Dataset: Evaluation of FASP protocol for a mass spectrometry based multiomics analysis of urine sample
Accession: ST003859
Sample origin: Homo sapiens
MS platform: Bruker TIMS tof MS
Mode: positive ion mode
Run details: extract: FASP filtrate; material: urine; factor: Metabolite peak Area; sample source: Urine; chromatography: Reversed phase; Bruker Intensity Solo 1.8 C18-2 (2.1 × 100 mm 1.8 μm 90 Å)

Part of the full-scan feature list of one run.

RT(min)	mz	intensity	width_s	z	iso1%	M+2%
6.26	50.014	5.7e3	6	-	-	-
6.26	51.022	5.3e3	6	-	-	-
6.26	108.019	4.7e3	6	-	-	-
6.26	120.079	3.0e3	8	-	-	-
6.26	180.061	2.3e3	7	-	-	-
6.26	185.078	2.2e3	6	-	-	-
6.27	86.095	5.7e3	6	-	-	-
6.27	134.094	3.5e3	5	-	-	-
6.27	319.132	3.2e3	6	-	-	-
6.27	195.073	3.2e3	7	-	-	-
6.27	53.002	2.9e3	7	-	-	-
6.27	301.081	2.7e3	4	-	-	-
6.27	301.135	2.6e3	6	1	25	46
6.27	361.108	2.3e3	6	1	26	-
6.28	241.115	6.9e3	5	-	-	-
6.28	342.197	6.2e3	4	1	16	-
6.28	297.149	3.6e3	6	1	21	-
6.28	357.124	3.0e3	10	-	-	-
6.28	393.074	3.0e3	7	1	25	-
6.28	327.198	2.9e3	5	-	-	-
6.28	67.053	2.5e3	8	-	-	-
6.28	276.130	2.4e3	4	-	-	-
6.28	328.171	1.8e3	8	-	-	-
6.29	325.085	4.7e3	6	-	-	-
6.29	70.064	4.5e3	6	-	-	-
6.29	158.079	3.6e3	9	-	-	-
6.29	312.176	2.7e3	6	-	-	-
6.29	72.080	2.7e3	10	-	-	-
6.29	330.223	2.7e3	7	1	36	-
6.29	145.132	2.2e3	5	-	-	-
6.29	70.028	1.7e3	10	-	-	-
6.30	69.069	5.6e3	5	-	-	-
6.30	360.196	5.4e3	5	1	23	-
6.30	420.170	5.4e3	5	1	31	-
6.30	182.078	2.8e3	7	-	-	-
6.30	352.143	2.7e3	6	1	26	-
6.30	61.009	2.6e3	4	-	-	-
6.30	225.120	2.3e3	6	-	-	-
6.30	328.206	2.1e3	5	-	-	-
6.30	339.066	1.9e3	12	-	-	-
6.31	209.125	8.4e3	6	1	16	-
6.31	229.152	8.3e3	4	1	14	-
6.31	223.139	5.1e3	6	-	-	-
6.31	300.194	3.5e3	5	2	38	-
6.31	227.135	2.3e3	5	-	-	-
6.31	60.044	2.2e3	7	-	-	-
6.31	195.063	2.1e3	6	-	-	-
6.32	244.024	3.4e3	6	-	-	-
6.32	330.114	3.1e3	6	1	24	-
6.32	348.064	3.0e3	6	-	-	-
6.32	106.048	2.7e3	6	-	-	-
6.32	411.244	2.0e3	7	-	-	-
6.32	655.333	1.9e3	5	-	-	-
6.32	265.150	1.7e3	8	-	-	-
6.32	287.156	8.1e3	7	-	-	-
6.32	263.099	7.9e3	7	1	14	-
6.32	150.053	4.8e3	6	-	-	-
6.32	217.094	4.7e3	6	1	19	-
6.32	224.089	3.7e3	5	-	-	-
6.32	312.151	3.5e3	6	-	-	-
6.32	211.105	3.1e3	7	-	-	-
6.32	267.120	2.9e3	5	-	-	-
6.32	277.151	2.8e3	5	-	-	-
6.32	178.084	2.2e3	7	-	-	-
6.32	283.071	2.0e3	6	-	-	-
6.32	337.098	1.8e3	5	-	-	-
6.33	245.089	9.5e3	7	-	-	-
6.33	261.120	8.1e3	6	-	-	-
6.33	272.053	6.7e3	7	1	12	-
6.33	453.180	4.3e3	5	1	26	-
6.33	259.106	2.4e3	6	-	-	-
6.33	281.055	1.9e3	5	-	-	-
6.33	144.045	1.9e3	5	-	-	-
6.33	136.074	1.8e3	6	-	-	-
6.33	370.144	1.8e3	7	-	-	-
6.34	250.071	7.8e3	7	1	15	-
6.34	204.066	7.7e3	6	-	-	-
6.34	232.060	4.6e3	7	1	21	-
6.34	274.107	4.5e3	5	-	-	-
6.34	229.115	2.8e3	6	-	-	-
6.34	230.008	2.3e3	5	-	-	-
6.34	269.146	2.2e3	6	-	-	-
6.34	186.055	1.8e3	5	-	-	-
6.35	320.156	8.8e3	5	1	25	-
6.35	227.125	2.4e3	6	-	-	-
6.36	428.113	1.9e3	7	-	-	-
6.36	266.172	1.9e3	3	-	-	-
6.37	51.022	8.6e3	8	-	-	-
6.37	228.156	5.7e3	4	-	-	-
6.37	50.014	5.2e3	7	-	-	-
6.37	265.115	5.1e3	5	-	-	-
6.37	210.146	3.9e3	4	-	-	-
6.37	218.172	3.8e3	4	-	-	-
6.37	206.024	3.6e3	6	-	-	-
6.37	344.177	3.5e3	9	1	22	-
6.37	309.137	2.9e3	6	-	-	-
6.37	403.154	2.5e3	6	-	-	-
6.37	53.002	2.5e3	7	-	-	-
6.37	245.183	2.1e3	9	-	-	-
6.37	200.162	1.8e3	3	-	-	-
